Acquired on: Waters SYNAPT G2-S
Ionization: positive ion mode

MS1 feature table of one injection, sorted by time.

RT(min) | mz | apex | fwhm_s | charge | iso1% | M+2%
11.09 | 111.084 | 3.4e2 | 9 | - | - | -
11.09 | 327.197 | 3.2e2 | 2 | - | - | -
11.09 | 325.198 | 3.6e2 | 2 | - | - | -
11.09 | 227.197 | 2.9e2 | 10 | - | - | -
11.09 | 476.177 | 2.7e2 | 10 | - | - | -
11.09 | 233.074 | 2.6e2 | 11 | - | - | -
11.10 | 365.211 | 3.7e2 | 4 | - | - | -
11.10 | 489.218 | 3.2e2 | 2 | - | - | -
11.10 | 137.035 | 2.9e2 | 11 | - | - | -
11.10 | 149.126 | 2.9e2 | 4 | - | - | -
11.10 | 193.155 | 2.8e2 | 3 | - | - | -
11.10 | 840.318 | 2.7e2 | 2 | - | - | -
11.10 | 187.183 | 2.9e2 | 4 | - | - | -
11.10 | 140.990 | 2.9e2 | 3 | - | - | -
11.11 | 365.293 | 2.9e2 | 7 | - | - | -
11.11 | 289.218 | 3.5e2 | 5 | - | - | -
11.11 | 109.094 | 2.8e2 | 6 | - | - | -
11.11 | 200.196 | 2.6e2 | 3 | - | - | -
11.11 | 181.152 | 2.5e2 | 4 | - | - | -
11.12 | 597.253 | 2.6e2 | 3 | - | - | -
11.13 | 209.150 | 4.6e2 | 6 | - | - | -
11.13 | 200.141 | 4.2e2 | 2 | - | - | -
11.13 | 281.173 | 3.1e2 | 5 | - | - | -
11.14 | 273.166 | 5.7e2 | 18 | - | - | -
11.14 | 181.117 | 2.4e2 | 5 | - | - | -
11.14 | 317.050 | 2.4e2 | 8 | - | - | -
11.14 | 295.227 | 4.2e2 | 4 | - | - | -
11.15 | 122.957 | 4.3e2 | 2 | - | - | -
11.15 | 236.163 | 3.9e2 | 2 | - | - | -
11.15 | 842.327 | 5.8e2 | 3 | - | - | -
11.15 | 671.290 | 4.7e2 | 5 | 1 | 45 | -
11.15 | 279.193 | 3.1e2 | 2 | - | - | -
11.15 | 237.183 | 2.7e2 | 12 | - | - | -
11.15 | 395.171 | 2.6e2 | 1 | - | - | -
11.16 | 395.206 | 5.4e2 | 4 | - | - | -
11.16 | 729.337 | 4.5e2 | 3 | - | - | -
11.16 | 151.031 | 3.7e2 | 1 | - | - | -
11.16 | 171.144 | 2.8e2 | 3 | - | - | -
11.16 | 99.505 | 2.7e2 | 2 | - | - | -
11.16 | 223.108 | 2.5e2 | 7 | - | - | -
11.16 | 297.217 | 2.5e2 | 7 | - | - | -
11.17 | 173.090 | 2.7e2 | 4 | - | - | -
11.17 | 367.250 | 2.6e2 | 4 | - | - | -
11.17 | 199.165 | 2.4e2 | 9 | - | - | -
11.17 | 291.194 | 2.7e2 | 8 | - | - | -
11.17 | 131.079 | 2.4e2 | 10 | - | - | -
11.17 | 820.397 | 6.0e2 | 3 | - | - | -
11.17 | 271.166 | 4.5e2 | 5 | - | - | -
11.17 | 689.208 | 4.2e2 | 5 | - | - | -
11.17 | 784.356 | 3.3e2 | 4 | - | - | -
11.17 | 236.166 | 3.3e2 | 2 | - | - | -
11.17 | 257.150 | 2.5e2 | 7 | - | - | -
11.18 | 357.175 | 5.7e2 | 3 | - | - | -
11.18 | 217.103 | 3.9e2 | 5 | - | - | -
11.18 | 107.079 | 3.6e2 | 3 | - | - | -
11.18 | 673.232 | 3.5e2 | 5 | - | - | -
11.18 | 113.052 | 3.3e2 | 6 | - | - | -
11.18 | 263.197 | 3.1e2 | 5 | - | - | -
11.18 | 327.253 | 2.9e2 | 8 | - | - | -
11.18 | 119.079 | 2.4e2 | 10 | - | - | -
11.18 | 187.107 | 2.4e2 | 10 | - | - | -
11.18 | 149.053 | 6.4e2 | 3 | - | - | -
11.18 | 392.112 | 3.7e2 | 6 | - | - | -
11.18 | 301.141 | 3.5e2 | 5 | - | - | -
11.18 | 293.148 | 3.0e2 | 5 | - | - | -
11.18 | 732.575 | 2.9e2 | 5 | - | - | -
11.18 | 365.204 | 2.9e2 | 1 | - | - | -
11.18 | 420.149 | 2.8e2 | 1 | - | - | -
11.19 | 184.880 | 5.1e2 | 3 | - | - | -
11.19 | 809.254 | 2.8e2 | 7 | - | - | -
11.19 | 159.110 | 2.6e2 | 8 | - | - | -
11.20 | 161.127 | 2.6e2 | 7 | - | - | -
11.20 | 98.977 | 4.7e2 | 5 | - | - | -
11.20 | 271.169 | 3.9e2 | 6 | - | - | -
11.23 | 155.122 | 3.4e2 | 6 | - | - | -
11.24 | 197.112 | 5.3e2 | 4 | - | - | -
11.24 | 263.045 | 3.7e2 | 3 | - | - | -
11.24 | 344.318 | 3.6e2 | 5 | - | - | -
11.24 | 287.199 | 2.9e2 | 4 | - | - | -
11.24 | 398.171 | 2.5e2 | 6 | - | - | -
11.24 | 436.887 | 2.4e2 | 4 | - | - | -
11.24 | 293.210 | 4.8e2 | 8 | - | - | -
11.24 | 327.269 | 3.5e2 | 5 | - | - | -
11.24 | 179.029 | 2.7e2 | 5 | - | - | -
11.24 | 253.178 | 2.4e2 | 5 | - | - | -
11.25 | 200.140 | 3.2e2 | 6 | - | - | -
11.25 | 275.159 | 3.1e2 | 3 | - | - | -
11.25 | 365.207 | 2.7e2 | 5 | - | - | -
11.25 | 284.237 | 4.0e2 | 13 | - | - | -
11.25 | 281.103 | 3.0e2 | 3 | - | - | -
11.25 | 365.197 | 2.8e2 | 3 | - | - | -
11.26 | 153.108 | 2.3e2 | 6 | - | - | -
11.27 | 115.957 | 5.3e2 | 9 | - | - | -
11.27 | 323.184 | 4.7e2 | 7 | - | - | -
11.27 | 404.368 | 3.2e2 | 4 | - | - | -
11.27 | 289.141 | 2.7e2 | 6 | - | - | -
11.27 | 191.138 | 5.1e2 | 13 | - | - | -
11.27 | 149.054 | 3.9e2 | 9 | - | - | -
11.28 | 240.267 | 3.0e2 | 4 | - | - | -
11.28 | 429.250 | 2.9e2 | 2 | - | - | -
11.29 | 240.266 | 4.8e2 | 4 | - | - | -
11.29 | 228.265 | 3.3e2 | 5 | - | - | -
11.29 | 263.235 | 2.4e2 | 8 | - | - | -
11.29 | 191.175 | 4.2e2 | 4 | - | - | -
11.29 | 256.297 | 3.1e2 | 4 | - | - | -
11.29 | 250.176 | 2.8e2 | 7 | - | - | -
11.30 | 91.047 | 3.2e2 | 5 | - | - | -
11.30 | 123.110 | 2.5e2 | 8 | - | - | -
11.32 | 397.164 | 6.1e2 | 6 | - | - | -
11.32 | 211.107 | 5.4e2 | 4 | - | - | -
11.32 | 163.033 | 5.1e2 | 5 | - | - | -
11.32 | 365.201 | 4.7e2 | 2 | - | - | -
11.33 | 261.107 | 4.6e2 | 4 | - | - | -
11.33 | 182.185 | 5.0e2 | 2 | - | - | -
11.33 | 284.267 | 4.3e2 | 1 | - | - | -
11.33 | 653.315 | 4.0e2 | 4 | - | - | -
11.33 | 365.210 | 3.9e2 | 2 | - | - | -
11.33 | 141.952 | 3.8e2 | 3 | - | - | -
11.33 | 236.164 | 3.5e2 | 1 | - | - | -
11.33 | 117.952 | 2.8e2 | 7 | - | - | -
11.33 | 1070.417 | 3.1e2 | 5 | - | - | -
11.33 | 476.179 | 2.8e2 | 3 | - | - | -
11.33 | 252.165 | 2.6e2 | 5 | - | - | -
11.34 | 121.021 | 4.5e2 | 3 | - | - | -
11.34 | 1053.442 | 4.4e2 | 2 | - | - | -
11.34 | 181.104 | 3.3e2 | 3 | - | - | -
11.34 | 1069.430 | 2.6e2 | 2 | - | - | -
11.34 | 233.074 | 2.5e2 | 2 | - | - | -
11.35 | 1069.416 | 5.8e2 | 3 | 1 | 52 | -
11.35 | 436.352 | 4.2e2 | 12 | - | - | -
11.35 | 415.141 | 2.5e2 | 4 | - | - | -
11.35 | 228.265 | 4.0e2 | 2 | - | - | -
11.35 | 674.490 | 3.9e2 | 2 | - | - | -
11.35 | 173.074 | 3.2e2 | 21 | - | - | -
11.36 | 209.186 | 4.5e2 | 5 | - | - | -
11.36 | 333.337 | 4.3e2 | 4 | - | - | -
11.36 | 785.310 | 2.6e2 | 2 | - | - | -
11.36 | 219.168 | 2.5e2 | 2 | - | - | -
11.36 | 413.142 | 6.1e2 | 3 | 1 | 26 | -
11.36 | 824.354 | 5.5e2 | 2 | - | - | -
11.36 | 251.197 | 4.1e2 | 7 | - | - | -
11.37 | 194.112 | 4.4e2 | 2 | - | - | -
11.37 | 251.159 | 3.9e2 | 2 | - | - | -
11.37 | 395.216 | 2.7e2 | 3 | - | - | -
11.37 | 1053.452 | 2.6e2 | 4 | 1 | 104 | -
11.37 | 192.155 | 5.1e2 | 2 | - | - | -
11.37 | 281.102 | 2.9e2 | 5 | - | - | -
11.37 | 881.388 | 2.7e2 | 3 | 1 | 50 | -
11.38 | 268.097 | 4.6e2 | 3 | - | - | -
11.38 | 287.201 | 3.1e2 | 2 | - | - | -
11.38 | 630.464 | 3.0e2 | 4 | - | - | -
11.38 | 460.203 | 2.9e2 | 10 | - | - | -
11.38 | 281.171 | 4.6e2 | 4 | - | - | -
11.38 | 187.164 | 3.3e2 | 2 | - | - | -
11.38 | 233.071 | 2.9e2 | 3 | - | - | -
11.38 | 163.091 | 2.9e2 | 3 | - | - | -
11.38 | 159.111 | 2.5e2 | 5 | - | - | -
11.38 | 385.260 | 2.5e2 | 4 | - | - | -
11.39 | 211.096 | 2.8e2 | 2 | - | - | -
11.39 | 400.347 | 6.4e2 | 4 | - | - | -
11.39 | 98.977 | 2.6e2 | 4 | - | - | -
11.40 | 586.432 | 4.0e2 | 4 | - | - | -
11.40 | 841.327 | 3.8e2 | 5 | - | - | -
11.40 | 153.107 | 2.6e2 | 3 | - | - | -
11.40 | 149.126 | 2.8e2 | 4 | - | - | -
11.41 | 542.402 | 3.8e2 | 4 | - | - | -
11.41 | 245.877 | 3.0e2 | 2 | - | - | -
11.41 | 825.347 | 2.8e2 | 2 | - | - | -
11.41 | 350.255 | 2.8e2 | 10 | - | - | -
11.41 | 271.114 | 2.6e2 | 4 | - | - | -
11.41 | 304.301 | 2.4e2 | 2 | - | - | -
11.41 | 365.207 | 3.1e2 | 2 | - | - | -
11.41 | 597.248 | 2.6e2 | 8 | - | - | -
11.41 | 414.145 | 3.1e2 | 3 | - | - | -
11.41 | 213.143 | 2.9e2 | 3 | - | - | -
11.41 | 504.294 | 2.5e2 | 3 | - | - | -
11.42 | 99.962 | 3.3e2 | 2 | - | - | -
11.42 | 250.174 | 2.7e2 | 7 | - | - | -
11.42 | 165.158 | 2.6e2 | 4 | - | - | -
11.42 | 237.218 | 2.4e2 | 4 | - | - | -
11.42 | 199.145 | 2.4e2 | 5 | - | - | -
11.42 | 237.072 | 2.4e2 | 2 | - | - | -
11.42 | 208.950 | 3.4e2 | 2 | - | - | -
11.42 | 253.104 | 2.6e2 | 6 | - | - | -
11.43 | 435.207 | 3.7e2 | 8 | - | - | -
11.43 | 338.341 | 3.5e2 | 4 | - | - | -
11.43 | 220.142 | 2.4e2 | 4 | - | - | -
11.43 | 507.227 | 2.4e2 | 7 | - | - | -
11.44 | 199.165 | 6.2e2 | 5 | - | - | -
11.44 | 288.217 | 5.5e2 | 6 | - | - | -
11.44 | 818.390 | 5.3e2 | 4 | 1 | 34 | -
11.44 | 427.286 | 5.3e2 | 4 | - | - | -
11.44 | 126.953 | 4.1e2 | 4 | - | - | -
11.44 | 840.316 | 3.5e2 | 3 | - | - | -
11.44 | 449.269 | 2.9e2 | 7 | - | - | -
11.44 | 509.250 | 2.5e2 | 4 | - | - | -
11.44 | 122.957 | 5.0e2 | 5 | - | - | -
11.44 | 273.166 | 4.7e2 | 2 | - | - | -
11.44 | 547.263 | 4.2e2 | 1 | - | - | -
11.44 | 325.199 | 3.3e2 | 4 | - | - | -
